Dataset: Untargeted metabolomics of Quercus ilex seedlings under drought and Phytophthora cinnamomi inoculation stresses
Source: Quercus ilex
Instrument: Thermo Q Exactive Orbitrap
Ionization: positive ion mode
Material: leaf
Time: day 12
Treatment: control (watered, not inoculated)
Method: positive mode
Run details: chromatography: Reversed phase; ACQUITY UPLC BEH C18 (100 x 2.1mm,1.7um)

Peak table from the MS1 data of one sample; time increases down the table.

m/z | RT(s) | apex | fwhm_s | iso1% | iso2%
232.190 | 245 | 3.4e6 | 3 | - | -
197.081 | 245 | 3.1e6 | 3 | - | -
133.101 | 245 | 3.1e6 | 3 | - | -
395.131 | 245 | 2.7e6 | 3 | - | -
123.117 | 245 | 2.7e6 | 5 | - | -
434.165 | 245 | 2.6e6 | 2 | - | -
381.115 | 245 | 2.3e6 | 2 | - | -
649.212 | 245 | 1.9e6 | 6 | - | -
209.081 | 245 | 1.8e6 | 4 | - | -
399.127 | 245 | 1.3e6 | 8 | - | -
227.091 | 245 | 1.1e6 | 11 | - | -
207.138 | 246 | 4.1e6 | 4 | 14 | -
225.148 | 246 | 4.0e6 | 4 | 12 | -
265.141 | 246 | 1.7e6 | 3 | - | -
271.115 | 246 | 1.6e6 | 3 | - | -
221.078 | 246 | 1.5e6 | 3 | - | -
181.086 | 246 | 1.1e6 | 4 | - | -
189.127 | 246 | 1.1e6 | 4 | - | -
195.138 | 246 | 1.1e6 | 3 | - | -
225.123 | 247 | 5.3e6 | 3 | - | -
373.183 | 247 | 4.8e6 | 4 | 21 | -
184.097 | 247 | 2.2e6 | 3 | - | -
421.168 | 247 | 1.6e6 | 5 | - | -
293.029 | 247 | 1.3e6 | 7 | - | -
315.071 | 247 | 1.2e6 | 5 | - | -
464.154 | 247 | 1.1e6 | 4 | - | -
731.160 | 248 | 3.2e6 | 3 | 44 | -
404.170 | 248 | 2.1e6 | 5 | - | -
275.091 | 248 | 1.9e6 | 3 | - | -
438.102 | 248 | 1.7e6 | 3 | - | -
221.117 | 248 | 1.4e6 | 4 | - | -
482.165 | 248 | 3.3e6 | 3 | - | -
384.144 | 248 | 1.3e6 | 5 | - | -
319.150 | 249 | 9.6e6 | 3 | - | -
449.162 | 249 | 7.1e6 | 4 | 17 | -
182.081 | 249 | 6.9e6 | 3 | - | -
185.078 | 249 | 5.1e6 | 3 | - | -
140.070 | 249 | 5.0e6 | 3 | - | -
501.157 | 249 | 4.0e6 | 3 | - | -
347.181 | 249 | 3.7e6 | 3 | - | -
284.112 | 249 | 2.6e6 | 3 | - | -
206.081 | 249 | 2.6e6 | 3 | - | -
496.202 | 249 | 2.5e6 | 3 | - | -
85.028 | 249 | 2.0e6 | 6 | - | -
163.060 | 249 | 1.8e6 | 6 | - | -
426.233 | 249 | 1.6e6 | 3 | - | -
185.081 | 249 | 1.6e6 | 5 | - | -
318.154 | 249 | 1.6e6 | 6 | - | -
133.065 | 249 | 1.4e6 | 3 | - | -
539.194 | 249 | 1.1e6 | 5 | - | -
219.062 | 250 | 5.0e6 | 3 | - | -
156.102 | 250 | 3.7e6 | 3 | - | -
381.115 | 250 | 1.9e6 | 3 | - | -
402.139 | 250 | 1.3e6 | 5 | - | -
473.199 | 250 | 1.3e6 | 3 | - | -
347.132 | 250 | 1.2e6 | 3 | - | -
219.122 | 250 | 1.1e6 | 3 | - | -
375.126 | 251 | 2.7e6 | 3 | - | -
325.125 | 251 | 2.1e6 | 3 | - | -
375.107 | 251 | 1.7e6 | 5 | 23 | -
303.143 | 251 | 1.1e6 | 3 | - | -
340.196 | 252 | 7.0e6 | 3 | 17 | -
295.138 | 252 | 3.5e6 | 3 | - | -
265.104 | 252 | 3.1e6 | 4 | - | -
243.122 | 252 | 2.7e6 | 4 | - | -
179.070 | 252 | 2.6e6 | 4 | 10 | -
227.127 | 252 | 2.3e6 | 3 | - | -
307.084 | 252 | 1.7e6 | 3 | - | -
147.044 | 252 | 6.7e6 | 4 | 9 | -
385.280 | 252 | 5.7e6 | 3 | - | -
309.096 | 252 | 2.5e6 | 3 | - | -
495.146 | 252 | 2.3e6 | 4 | 26 | -
414.160 | 252 | 2.3e6 | 3 | - | -
461.164 | 252 | 1.6e6 | 4 | - | -
165.054 | 252 | 1.2e6 | 5 | - | -
321.096 | 252 | 1.2e6 | 6 | - | -
169.086 | 252 | 1.1e6 | 4 | - | -
483.146 | 253 | 4.8e6 | 4 | 24 | -
601.131 | 253 | 4.7e6 | 3 | 31 | -
127.039 | 253 | 4.7e6 | 231 | - | -
503.209 | 253 | 4.0e6 | 4 | 24 | -
365.099 | 253 | 3.3e6 | 3 | - | -
129.054 | 253 | 2.8e6 | 12 | - | -
339.275 | 253 | 2.0e6 | 3 | - | -
271.060 | 253 | 1.8e6 | 4 | - | -
361.146 | 253 | 1.6e6 | 4 | - | -
481.227 | 253 | 1.6e6 | 3 | - | -
577.133 | 253 | 1.5e6 | 5 | 37 | -
385.146 | 253 | 1.5e6 | 5 | - | -
400.181 | 254 | 2.1e6 | 3 | - | -
471.147 | 254 | 1.2e6 | 5 | - | -
359.169 | 255 | 3.5e6 | 3 | 18 | -
346.128 | 255 | 2.2e6 | 3 | - | -
425.084 | 255 | 2.0e6 | 3 | - | -
341.134 | 255 | 1.5e6 | 3 | - | -
487.201 | 256 | 8.7e6 | 3 | 21 | -
363.143 | 256 | 7.7e6 | 3 | 19 | -
565.188 | 256 | 6.6e6 | 3 | 29 | -
163.075 | 256 | 6.6e6 | 3 | 12 | -
131.049 | 256 | 3.7e6 | 3 | - | -
504.228 | 256 | 3.7e6 | 4 | 23 | -
438.139 | 256 | 2.8e6 | 3 | - | -
519.204 | 256 | 1.7e6 | 4 | - | -
560.233 | 256 | 1.7e6 | 3 | - | -
469.191 | 256 | 1.5e6 | 4 | - | -
263.078 | 256 | 1.3e6 | 3 | - | -
393.153 | 256 | 1.3e6 | 3 | - | -
181.987 | 256 | 1.2e6 | 125 | - | -
381.153 | 256 | 1.2e6 | 3 | - | -
290.232 | 256 | 3.5e6 | 3 | 15 | -
267.156 | 256 | 2.9e6 | 4 | - | -
262.201 | 256 | 2.4e6 | 4 | - | -
213.112 | 256 | 1.8e6 | 7 | - | -
388.175 | 256 | 1.2e6 | 2 | - | -
449.162 | 257 | 9.7e6 | 4 | - | -
386.159 | 257 | 9.6e6 | 4 | - | -
358.149 | 257 | 7.1e6 | 3 | 18 | -
521.183 | 257 | 4.9e6 | 8 | 22 | -
227.091 | 257 | 3.9e6 | 3 | - | -
313.068 | 257 | 3.5e6 | 2 | - | -
425.141 | 257 | 3.3e6 | 4 | - | -
387.128 | 257 | 2.2e6 | 4 | - | -
420.186 | 257 | 2.2e6 | 4 | - | -
193.083 | 257 | 1.6e6 | 6 | - | -
315.071 | 257 | 1.4e6 | 3 | - | -
409.110 | 257 | 1.3e6 | 3 | - | -
397.146 | 257 | 1.2e6 | 5 | - | -
331.136 | 257 | 1.1e6 | 3 | - | -
312.165 | 258 | 9.1e6 | 3 | 13 | -
171.099 | 258 | 4.4e6 | 4 | - | -
391.157 | 258 | 3.6e6 | 4 | 18 | -
411.125 | 258 | 3.1e6 | 3 | - | -
378.118 | 258 | 2.5e6 | 3 | - | -
379.138 | 258 | 1.7e6 | 3 | - | -
461.071 | 258 | 1.6e6 | 3 | - | -
481.167 | 258 | 1.5e6 | 3 | - | -
295.138 | 258 | 1.3e6 | 3 | - | -
453.136 | 259 | 9.2e6 | 3 | 20 | -
147.044 | 259 | 5.1e6 | 5 | 9 | -
305.102 | 259 | 2.9e6 | 3 | - | -
223.094 | 259 | 2.6e6 | 4 | - | -
185.117 | 259 | 2.4e6 | 7 | - | -
309.096 | 259 | 2.4e6 | 6 | 16 | -
431.154 | 259 | 1.4e6 | 3 | - | -
390.154 | 259 | 1.4e6 | 10 | - | -
370.170 | 260 | 9.1e6 | 3 | - | -
225.148 | 260 | 7.1e6 | 5 | 13 | -
439.123 | 260 | 4.4e6 | 3 | 23 | -
373.183 | 260 | 3.5e6 | 3 | - | -
349.149 | 260 | 2.0e6 | 4 | - | -
199.060 | 260 | 1.9e6 | 3 | - | -
129.091 | 260 | 1.7e6 | 3 | - | -
207.099 | 260 | 1.6e6 | 6 | - | -
257.080 | 260 | 1.5e6 | 6 | - | -
427.193 | 260 | 1.5e6 | 5 | 24 | -
195.099 | 260 | 1.3e6 | 3 | - | -
175.148 | 261 | 6.5e6 | 3 | - | -
193.158 | 261 | 4.6e6 | 3 | - | -
565.188 | 261 | 4.2e6 | 3 | - | -
363.143 | 261 | 4.0e6 | 3 | - | -
413.214 | 261 | 3.8e6 | 3 | - | -
408.259 | 261 | 3.8e6 | 2 | - | -
389.178 | 261 | 3.7e6 | 5 | 19 | -
335.133 | 261 | 2.9e6 | 6 | 16 | -
131.049 | 261 | 2.2e6 | 4 | - | -
211.096 | 261 | 1.6e6 | 6 | - | -
239.125 | 261 | 1.3e6 | 6 | - | -
463.178 | 261 | 1.3e6 | 3 | - | -
209.114 | 261 | 8.7e6 | 4 | 10 | -
471.019 | 261 | 4.6e6 | 4 | 24 | -
151.112 | 261 | 4.3e6 | 7 | 11 | -
179.070 | 261 | 3.9e6 | 5 | 11 | -
271.060 | 261 | 3.6e6 | 3 | - | -
197.081 | 261 | 3.4e6 | 4 | - | -
473.105 | 261 | 3.0e6 | 3 | - | -
133.101 | 261 | 2.6e6 | 6 | - | -
199.096 | 261 | 2.5e6 | 3 | - | -
395.094 | 261 | 2.4e6 | 2 | - | -
365.134 | 261 | 2.4e6 | 3 | - | -
419.115 | 261 | 2.3e6 | 3 | - | -
489.193 | 261 | 2.2e6 | 3 | - | -
105.033 | 261 | 2.1e6 | 3 | - | -
482.165 | 261 | 2.0e6 | 3 | - | -
451.123 | 261 | 2.0e6 | 3 | - | -
436.123 | 261 | 1.8e6 | 3 | - | -
334.139 | 261 | 1.6e6 | 3 | - | -
181.086 | 261 | 1.4e6 | 6 | - | -
243.065 | 261 | 1.3e6 | 4 | - | -
380.215 | 261 | 1.2e6 | 2 | - | -
355.102 | 261 | 1.2e6 | 2 | - | -
232.190 | 261 | 1.1e6 | 4 | - | -
457.191 | 262 | 9.9e6 | 3 | 20 | -
474.217 | 262 | 9.7e6 | 3 | 20 | -
398.201 | 262 | 9.5e6 | 4 | 19 | -
406.110 | 262 | 6.2e6 | 3 | - | -
439.180 | 262 | 3.7e6 | 3 | - | -
219.122 | 262 | 3.1e6 | 3 | - | -
502.249 | 262 | 2.1e6 | 3 | - | -
248.072 | 262 | 1.9e6 | 3 | - | -
405.136 | 262 | 1.8e6 | 4 | - | -
499.178 | 262 | 1.7e6 | 3 | - | -
176.070 | 262 | 1.5e6 | 3 | - | -
401.155 | 262 | 1.5e6 | 3 | - | -
426.233 | 262 | 1.2e6 | 3 | - | -
197.117 | 262 | 1.2e6 | 3 | - | -
213.112 | 262 | 1.1e6 | 4 | - | -
211.130 | 263 | 7.8e6 | 3 | - | -
135.117 | 263 | 5.4e6 | 4 | 9 | -
511.178 | 263 | 4.3e6 | 3 | 27 | -
409.170 | 263 | 1.8e6 | 3 | - | -
245.080 | 263 | 1.5e6 | 3 | - | -
427.180 | 263 | 1.3e6 | 4 | - | -
342.175 | 264 | 9.5e6 | 3 | 13 | -
424.253 | 264 | 5.1e6 | 3 | - | -
123.044 | 264 | 4.7e6 | 4 | - | -
127.075 | 264 | 4.0e6 | 3 | - | -
444.207 | 264 | 3.8e6 | 4 | - | -
107.085 | 264 | 2.8e6 | 7 | 8 | -
349.183 | 264 | 2.7e6 | 4 | - | -
227.164 | 264 | 2.6e6 | 4 | - | -
191.143 | 264 | 2.6e6 | 4 | - | -
344.227 | 264 | 2.2e6 | 4 | - | -
117.091 | 264 | 2.2e6 | 3 | - | -
163.096 | 264 | 2.2e6 | 3 | - | -
227.125 | 264 | 1.9e6 | 3 | - | -
171.099 | 264 | 1.9e6 | 3 | - | -
121.101 | 264 | 1.9e6 | 5 | - | -
346.186 | 264 | 1.8e6 | 3 | - | -
339.107 | 264 | 1.7e6 | 3 | - | -
229.180 | 264 | 1.6e6 | 3 | - | -
187.133 | 264 | 1.5e6 | 8 | - | -
370.207 | 264 | 1.5e6 | 3 | - | -
351.141 | 264 | 1.3e6 | 3 | - | -
363.106 | 264 | 1.3e6 | 4 | - | -
163.148 | 264 | 1.2e6 | 3 | - | -
327.201 | 264 | 1.2e6 | 4 | - | -
173.132 | 264 | 1.1e6 | 4 | - | -
211.169 | 264 | 1.1e6 | 6 | - | -
153.054 | 265 | 5.1e6 | 3 | - | -
371.167 | 265 | 4.3e6 | 4 | 16 | -
436.217 | 265 | 3.9e6 | 3 | 20 | -
275.091 | 265 | 3.2e6 | 3 | - | -
165.091 | 265 | 3.0e6 | 5 | - | -
470.369 | 265 | 2.7e6 | 3 | - | -
493.160 | 265 | 2.7e6 | 3 | 32 | -
331.102 | 265 | 2.3e6 | 3 | - | -
374.159 | 265 | 1.9e6 | 5 | - | -
366.212 | 265 | 1.6e6 | 4 | - | -
273.133 | 265 | 1.3e6 | 3 | - | -
457.167 | 265 | 1.1e6 | 2 | - | -
169.049 | 265 | 3.8e6 | 4 | - | -
507.168 | 265 | 1.7e6 | 4 | - | -
183.101 | 265 | 1.6e6 | 7 | 12 | -
499.201 | 265 | 1.3e6 | 4 | - | -
231.112 | 265 | 1.2e6 | 3 | - | -
516.228 | 265 | 1.2e6 | 4 | - | -
223.094 | 266 | 7.1e6 | 4 | - | -
169.086 | 266 | 5.3e6 | 3 | - | -
201.112 | 266 | 3.0e6 | 4 | - | -
322.173 | 266 | 2.4e6 | 3 | - | -
129.091 | 266 | 2.2e6 | 6 | - | -
195.099 | 266 | 1.7e6 | 4 | - | -
375.162 | 266 | 1.7e6 | 3 | - | -
207.138 | 266 | 1.6e6 | 6 | - | -
473.199 | 266 | 1.6e6 | 4 | - | -
373.183 | 267 | 4.2e6 | 3 | - | -
129.054 | 267 | 2.4e6 | 3 | - | -
309.142 | 267 | 1.9e6 | 3 | - | -
133.065 | 267 | 1.8e6 | 6 | - | -
209.114 | 268 | 5.8e6 | 4 | - | -
398.202 | 268 | 3.5e6 | 3 | - | -
225.109 | 268 | 3.3e6 | 6 | - | -
171.101 | 268 | 2.7e6 | 5 | - | -
175.075 | 268 | 2.6e6 | 3 | - | -
233.078 | 268 | 2.6e6 | 5 | - | -
173.153 | 268 | 2.0e6 | 3 | - | -
107.049 | 268 | 1.9e6 | 4 | - | -
258.133 | 268 | 1.8e6 | 3 | - | -
211.096 | 268 | 1.7e6 | 6 | - | -
137.132 | 268 | 1.5e6 | 3 | - | -
251.089 | 268 | 1.4e6 | 3 | - | -
307.138 | 268 | 1.4e6 | 3 | - | -
289.128 | 268 | 1.2e6 | 3 | - | -
213.146 | 268 | 1.2e6 | 2 | - | -
155.143 | 268 | 1.2e6 | 3 | - | -
263.089 | 268 | 1.1e6 | 3 | - | -
408.128 | 269 | 5.1e6 | 2 | 19 | -
419.152 | 269 | 4.5e6 | 5 | 18 | -
438.102 | 269 | 2.7e6 | 3 | - | -
339.107 | 269 | 2.5e6 | 3 | - | -
355.102 | 269 | 1.5e6 | 3 | - | -
499.178 | 269 | 1.5e6 | 4 | - | -
361.089 | 269 | 1.1e6 | 3 | - | -
137.060 | 270 | 9.1e6 | 4 | 8 | -
227.125 | 270 | 5.8e6 | 3 | - | -
147.044 | 270 | 5.4e6 | 6 | 10 | -
402.212 | 270 | 3.5e6 | 3 | - | -
503.209 | 270 | 3.3e6 | 4 | 23 | -
425.141 | 270 | 3.2e6 | 3 | - | -
522.197 | 270 | 2.2e6 | 5 | - | -
177.091 | 270 | 2.1e6 | 3 | - | -
438.139 | 270 | 1.9e6 | 4 | - | -
369.152 | 270 | 1.8e6 | 4 | - | -
293.147 | 270 | 1.7e6 | 6 | 15 | -
372.171 | 270 | 1.6e6 | 7 | - | -
420.186 | 270 | 1.4e6 | 3 | - | -
366.212 | 270 | 1.2e6 | 7 | - | -
271.165 | 270 | 1.2e6 | 6 | - | -
481.227 | 270 | 1.2e6 | 3 | - | -
325.173 | 270 | 1.1e6 | 5 | - | -
515.187 | 270 | 4.2e6 | 3 | - | -
445.170 | 270 | 3.9e6 | 4 | 20 | -
374.160 | 270 | 2.4e6 | 3 | - | -
335.123 | 270 | 1.6e6 | 3 | - | -
329.121 | 270 | 1.6e6 | 6 | - | -
501.194 | 270 | 1.5e6 | 3 | - | -
121.065 | 270 | 1.3e6 | 4 | - | -
411.126 | 270 | 1.1e6 | 7 | - | -
432.092 | 271 | 2.8e6 | 3 | - | -
129.054 | 271 | 2.6e6 | 6 | - | -
427.193 | 271 | 2.0e6 | 3 | 23 | -
309.096 | 271 | 1.7e6 | 5 | - | -
369.118 | 271 | 1.4e6 | 2 | - | -
153.091 | 271 | 1.2e6 | 7 | - | -
404.156 | 271 | 1.1e6 | 6 | - | -
243.159 | 271 | 1.1e6 | 4 | - | -
193.086 | 272 | 6.2e6 | 6 | 11 | -
384.128 | 272 | 4.6e6 | 3 | 17 | -
373.183 | 272 | 2.7e6 | 6 | - | -
405.136 | 272 | 2.5e6 | 4 | 18 | -
325.139 | 272 | 2.2e6 | 3 | - | -
497.162 | 272 | 2.0e6 | 3 | - | -
505.188 | 272 | 1.5e6 | 5 | - | -
404.170 | 272 | 1.1e6 | 3 | - | -
161.059 | 272 | 1.1e6 | 7 | - | -
249.112 | 273 | 8.2e6 | 3 | 15 | -
370.170 | 273 | 5.0e6 | 3 | - | -
363.143 | 273 | 4.0e6 | 3 | - | -
565.188 | 273 | 3.2e6 | 3 | - | -
145.086 | 273 | 2.6e6 | 5 | - | -
349.149 | 273 | 2.2e6 | 3 | - | -
391.138 | 273 | 2.2e6 | 7 | 20 | -
398.202 | 273 | 2.1e6 | 3 | - | -
463.179 | 273 | 2.0e6 | 4 | - | -
605.220 | 273 | 1.8e6 | 3 | 31 | -
600.264 | 273 | 1.7e6 | 4 | 34 | -
305.065 | 273 | 1.4e6 | 6 | - | -
267.122 | 273 | 1.2e6 | 3 | - | -
579.204 | 273 | 1.1e6 | 2 | - | -
408.128 | 274 | 5.7e6 | 4 | - | -
173.029 | 274 | 4.7e6 | 145 | - | -
335.133 | 274 | 4.0e6 | 5 | 14 | -
405.173 | 274 | 2.5e6 | 5 | 18 | -
381.152 | 274 | 2.0e6 | 3 | - | -
189.127 | 274 | 2.0e6 | 3 | - | -
255.080 | 274 | 1.9e6 | 4 | - | -
488.233 | 274 | 1.9e6 | 4 | 24 | -
195.138 | 274 | 1.4e6 | 3 | - | -
516.264 | 274 | 1.2e6 | 4 | - | -
453.196 | 274 | 1.2e6 | 3 | - | -
271.116 | 274 | 1.2e6 | 4 | - | -
217.038 | 274 | 1.1e6 | 4 | - | -
155.068 | 274 | 1.1e6 | 3 | - | -
389.178 | 275 | 9.5e6 | 3 | 19 | -
134.996 | 275 | 4.0e6 | 77 | - | -
521.183 | 275 | 3.7e6 | 4 | - | -
125.039 | 275 | 3.0e6 | 166 | - | -
563.154 | 275 | 2.1e6 | 4 | - | -
397.146 | 275 | 1.8e6 | 4 | - | -
392.191 | 275 | 1.5e6 | 2 | - | -
195.098 | 275 | 1.4e6 | 3 | - | -
129.091 | 275 | 1.1e6 | 4 | - | -
229.180 | 276 | 8.0e6 | 3 | - | -
211.169 | 276 | 4.3e6 | 4 | - | -
362.241 | 276 | 1.8e6 | 3 | - | -
340.259 | 276 | 1.1e6 | 3 | - | -
419.152 | 276 | 1.1e6 | 3 | - | -
371.167 | 277 | 9.3e6 | 4 | - | -
469.167 | 277 | 8.7e6 | 3 | - | -
187.133 | 277 | 6.1e6 | 4 | 12 | -
225.109 | 277 | 4.1e6 | 3 | - | -
549.194 | 277 | 3.4e6 | 5 | - | -
427.157 | 277 | 3.0e6 | 3 | - | -
171.101 | 277 | 2.6e6 | 4 | - | -
288.217 | 277 | 2.4e6 | 4 | - | -
347.148 | 277 | 2.4e6 | 4 | - | -
411.162 | 277 | 2.1e6 | 4 | - | -
203.128 | 277 | 1.8e6 | 5 | - | -
285.133 | 277 | 1.8e6 | 2 | - | -
731.160 | 277 | 1.1e6 | 5 | - | -
209.114 | 278 | 7.1e6 | 7 | 12 | -
501.194 | 278 | 5.1e6 | 3 | - | -
265.141 | 278 | 2.9e6 | 4 | 14 | -
496.238 | 278 | 2.4e6 | 3 | - | -
260.185 | 278 | 2.1e6 | 4 | - | -
469.132 | 278 | 1.7e6 | 3 | - | -
501.217 | 278 | 1.6e6 | 3 | - | -
355.172 | 278 | 1.2e6 | 3 | - | -
302.196 | 279 | 5.6e6 | 3 | - | -
165.091 | 279 | 5.2e6 | 4 | - | -
